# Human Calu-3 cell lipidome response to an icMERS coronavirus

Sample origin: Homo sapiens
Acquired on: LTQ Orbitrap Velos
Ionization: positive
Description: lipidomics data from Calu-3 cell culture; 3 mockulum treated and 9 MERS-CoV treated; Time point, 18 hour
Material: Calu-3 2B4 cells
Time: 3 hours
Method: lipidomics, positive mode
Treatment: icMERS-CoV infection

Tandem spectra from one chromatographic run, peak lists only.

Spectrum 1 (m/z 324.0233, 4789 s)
-----
'137.1598' '10'
'138.9335' '8'
'178.9678' '21'
'179.9480' '16'
'198.2177' '8'
'211.2252' '11'
'223.2693' '11'
'239.1172' '21'
'250.2040' '9'
'252.9068' '9'
'260.9847' '12'
'264.1772' '64'
'265.1102' '20'
'266.3099' '17'
'268.2240' '14'
'279.2748' '7'
'281.2087' '7'
'282.1640' '12'
'288.2631' '10'
'305.2624' '41'
'306.3229' '100'
'307.2701' '21'
-----

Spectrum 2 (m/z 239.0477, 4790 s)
-----
'83.0232' '4'
'89.0507' '6'
'95.1333' '5'
'123.0693' '7'
'124.9545' '6'
'133.0989' '16'
'138.0789' '5'
'147.1244' '9'
'155.0066' '8'
'164.1729' '8'
'176.8105' '5'
'179.0172' '85'
'181.0750' '11'
'182.2290' '33'
'193.1465' '15'
'194.9596' '10'
'196.1376' '28'
'197.1307' '57'
'203.2223' '18'
'211.1626' '9'
'221.1526' '100'
'222.1417' '14'
-----

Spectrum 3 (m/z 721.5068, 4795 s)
-----
'184.0650' '74'
'184.9934' '29'
'260.3210' '15'
'325.3395' '15'
'397.3664' '15'
'451.5511' '15'
'483.5634' '31'
'537.5825' '14'
'589.5347' '24'
'597.5951' '49'
'625.7610' '15'
'636.4937' '20'
'661.6219' '100'
'663.7388' '29'
'675.6870' '16'
'677.8696' '14'
'680.6108' '16'
'685.2399' '28'
'686.6162' '25'
'702.6974' '67'
'703.8546' '98'
'704.8235' '38'
-----

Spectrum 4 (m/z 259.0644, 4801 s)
-----
'85.1105' '16'
'90.1121' '18'
'122.1189' '10'
'135.1169' '20'
'143.0302' '17'
'160.9938' '47'
'174.0588' '24'
'177.1252' '27'
'185.1514' '37'
'195.1139' '17'
'196.1462' '10'
'198.1073' '8'
'199.0627' '100'
'201.0143' '36'
'214.0583' '7'
'215.1212' '13'
'217.0622' '63'
'224.0544' '33'
'231.2185' '92'
'235.8274' '29'
'241.0808' '68'
'242.2934' '35'
-----

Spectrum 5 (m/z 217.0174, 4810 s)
-----
'111.0798' '8'
'115.0875' '2'
'129.1026' '12'
'132.9702' '4'
'155.0427' '34'
'157.0044' '100'
'157.9372' '9'
'160.1222' '3'
'171.1709' '12'
'173.0347' '80'
'175.1880' '9'
'181.0637' '4'
'184.9699' '2'
'189.0374' '11'
'199.1852' '63'
'203.1510' '3'
-----

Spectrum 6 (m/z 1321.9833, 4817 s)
-----
'793.8396' '34'
'799.0513' '13'
'954.7988' '15'
'1051.2827' '21'
'1090.2327' '21'
'1117.6058' '21'
'1138.3691' '14'
'1155.9817' '27'
'1178.5757' '21'
'1189.0388' '15'
'1198.1969' '14'
'1205.2754' '33'
'1236.7122' '97'
'1253.9406' '26'
'1259.5090' '35'
'1261.6307' '100'
'1269.7781' '63'
'1278.3528' '22'
'1304.3121' '94'
'1305.5389' '51'
'1317.6918' '20'
'1320.2698' '13'
-----

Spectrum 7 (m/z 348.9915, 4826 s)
-----
'81.0772' '6'
'137.0383' '9'
'153.1553' '8'
'177.1829' '9'
'179.1188' '9'
'189.0598' '8'
'211.2207' '12'
'219.2522' '6'
'231.0873' '6'
'244.9850' '6'
'247.1091' '7'
'261.1691' '9'
'267.0815' '10'
'275.0369' '18'
'289.1866' '27'
'291.0830' '17'
'292.2796' '9'
'295.0316' '8'
'303.2885' '10'
'307.2534' '7'
'331.3748' '100'
'332.1536' '8'
-----

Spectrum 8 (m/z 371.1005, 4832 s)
-----
'104.9919' '41'
'106.0860' '8'
'110.1394' '4'
'116.9676' '18'
'119.9038' '5'
'144.0813' '4'
'183.1470' '5'
'195.0357' '80'
'210.8136' '4'
'229.0331' '5'
'262.7697' '4'
'264.0994' '5'
'266.9985' '58'
'268.2592' '6'
'268.9482' '5'
'281.0520' '10'
'285.0092' '100'
'299.0593' '9'
'352.3892' '6'
'355.0695' '45'
-----

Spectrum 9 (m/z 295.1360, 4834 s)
-----
'110.9930' '5'
'123.0750' '6'
'157.1197' '6'
'159.1147' '6'
'169.0374' '6'
'175.1111' '4'
'179.0856' '5'
'193.1174' '4'
'195.1561' '5'
'196.9679' '3'
'207.1192' '7'
'221.1391' '7'
'233.0749' '4'
'235.1835' '23'
'236.0655' '4'
'237.1598' '10'
'238.2173' '4'
'249.2704' '9'
'253.1501' '12'
'259.2065' '6'
'277.1459' '100'
'278.1642' '18'
-----

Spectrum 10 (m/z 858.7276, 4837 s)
-----
'183.9998' '100'
'504.4367' '2'
'574.2239' '2'
'594.7003' '3'
'602.4532' '4'
'622.8729' '2'
'772.8794' '2'
'773.7450' '2'
'796.9772' '3'
'798.7152' '3'
'799.6938' '5'
'800.8933' '2'
'813.8656' '2'
'823.9117' '2'
'839.8149' '2'
'840.9555' '13'
'841.8151' '4'
-----

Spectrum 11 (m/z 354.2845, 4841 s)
-----
'103.0506' '100'
'175.0801' '59'
'267.0393' '7'
'270.1304' '2'
'273.2399' '3'
'297.1122' '2'
'298.2998' '2'
'308.9520' '2'
'312.2181' '4'
'319.3166' '2'
'336.3665' '16'
'337.3480' '35'
-----

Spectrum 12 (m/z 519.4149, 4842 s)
-----
'241.1267' '5'
'277.2688' '7'
'321.2735' '5'
'365.2757' '5'
'385.3121' '5'
'407.3583' '6'
'417.4463' '5'
'434.2564' '5'
'435.1664' '8'
'445.2953' '6'
'457.4779' '5'
'459.3566' '31'
'460.4619' '9'
'461.4023' '27'
'472.4412' '6'
'475.4331' '9'
'483.6782' '12'
'489.4161' '7'
'501.4382' '100'
'502.4245' '28'
'503.5374' '5'
'512.2324' '5'
-----
